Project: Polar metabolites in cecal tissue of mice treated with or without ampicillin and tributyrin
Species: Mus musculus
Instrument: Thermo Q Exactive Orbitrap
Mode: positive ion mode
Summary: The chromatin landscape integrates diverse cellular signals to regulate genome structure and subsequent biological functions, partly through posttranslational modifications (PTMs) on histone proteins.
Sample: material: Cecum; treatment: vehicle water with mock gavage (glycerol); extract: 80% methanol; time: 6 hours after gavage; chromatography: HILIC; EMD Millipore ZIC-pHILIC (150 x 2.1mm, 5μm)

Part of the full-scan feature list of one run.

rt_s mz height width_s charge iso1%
125 696.527 7.2e5 14 - -
126 226.180 3.3e6 11 1 14
126 244.191 1.7e6 11 1 15
126 352.321 9.4e5 14 1 26
126 209.154 7.2e5 11 1 13
127 450.379 1.6e6 12 - -
127 751.511 1.3e6 7 1 43
127 778.573 9.5e5 25 1 49
128 393.286 2.7e7 14 1 23
128 376.259 4.7e6 14 1 23
128 390.321 2.6e6 12 1 23
128 119.085 2.1e6 12 1 10
128 355.284 1.8e6 12 1 25
128 313.143 1.6e6 12 1 22
128 373.295 1.6e6 12 1 21
128 336.326 1.2e6 12 1 24
128 281.138 1.2e6 10 1 17
128 422.347 1.0e6 12 1 28
128 331.284 8.3e5 16 1 19
128 135.080 7.9e5 7 1 9
128 818.605 3.5e6 18 1 49
128 820.619 2.4e6 18 - -
128 791.576 2.4e6 19 - -
128 858.599 1.7e6 18 1 53
128 774.540 1.7e6 19 1 58
128 854.569 1.5e6 18 - -
128 822.635 1.3e6 19 - -
128 816.589 1.2e6 16 1 57
128 856.582 1.2e6 18 1 47
128 864.646 8.4e5 16 - -
130 415.211 2.0e7 10 1 26
130 432.238 9.4e6 12 1 26
130 369.264 8.9e5 16 1 24
132 353.269 1.8e6 16 1 22
132 751.545 2.4e6 27 - -
133 404.301 7.4e5 16 1 24
134 794.604 1.3e7 21 1 50
134 836.614 1.0e7 19 1 47
134 764.558 2.6e6 21 - -
134 797.623 1.9e6 23 - -
134 776.557 1.4e6 18 1 50
134 862.630 1.4e6 19 1 66
134 860.615 1.4e6 19 - -
134 797.587 1.3e6 25 - -
134 753.561 1.2e6 30 - -
134 790.537 1.1e6 14 1 44
135 810.599 8.2e7 21 1 51
135 808.583 4.9e7 21 1 50
135 806.568 4.3e7 21 1 54
135 834.599 2.2e7 19 1 50
135 766.573 1.2e7 19 1 46
135 792.588 8.8e6 19 1 47
135 832.584 8.1e6 19 1 64
135 742.573 7.2e6 27 - -
135 750.542 5.8e6 23 - -
135 830.569 5.4e6 19 1 60
135 838.630 5.3e6 21 1 45
135 748.527 4.7e6 23 1 43
135 790.573 4.6e6 18 - -
135 804.553 2.3e6 21 - -
135 740.557 1.7e6 28 1 40
135 822.599 1.6e6 21 1 52
135 794.567 1.5e6 21 1 51
135 821.623 1.3e6 16 - -
135 855.572 8.5e5 16 - -
137 782.568 1.4e8 21 1 49
137 784.583 9.7e7 23 1 44
137 780.553 2.0e7 21 1 49
137 768.588 1.1e7 23 1 47
137 772.584 7.7e6 21 1 51
137 774.598 3.4e6 23 1 45
137 772.619 3.4e6 28 1 49
137 796.583 3.2e6 21 - -
137 725.530 2.0e6 25 - -
137 792.552 1.3e6 27 1 53
137 798.597 1.2e6 23 1 53
137 754.572 1.0e6 25 - -
137 738.541 9.9e5 19 1 37
137 765.525 8.6e5 23 - -
137 730.572 8.4e5 18 - -
139 758.568 2.4e8 23 1 47
139 786.599 8.6e7 25 1 50
139 756.553 2.6e7 21 1 49
139 744.589 1.2e7 25 1 44
139 744.553 8.8e6 21 1 44
139 770.604 8.2e6 23 1 44
139 746.604 6.7e6 23 1 40
139 754.537 3.5e6 21 1 46
139 743.577 3.3e6 27 - -
139 752.557 2.7e6 30 - -
139 766.537 2.3e6 23 1 44
139 778.537 1.5e6 18 1 50
139 805.556 1.2e6 23 - -
139 765.561 1.2e6 21 - -
139 728.557 9.7e5 25 - -
139 719.541 8.4e5 18 - -
141 760.583 1.9e8 21 1 43
141 732.553 3.4e7 23 1 44
141 746.568 1.0e7 21 - -
141 768.552 3.6e6 23 1 52
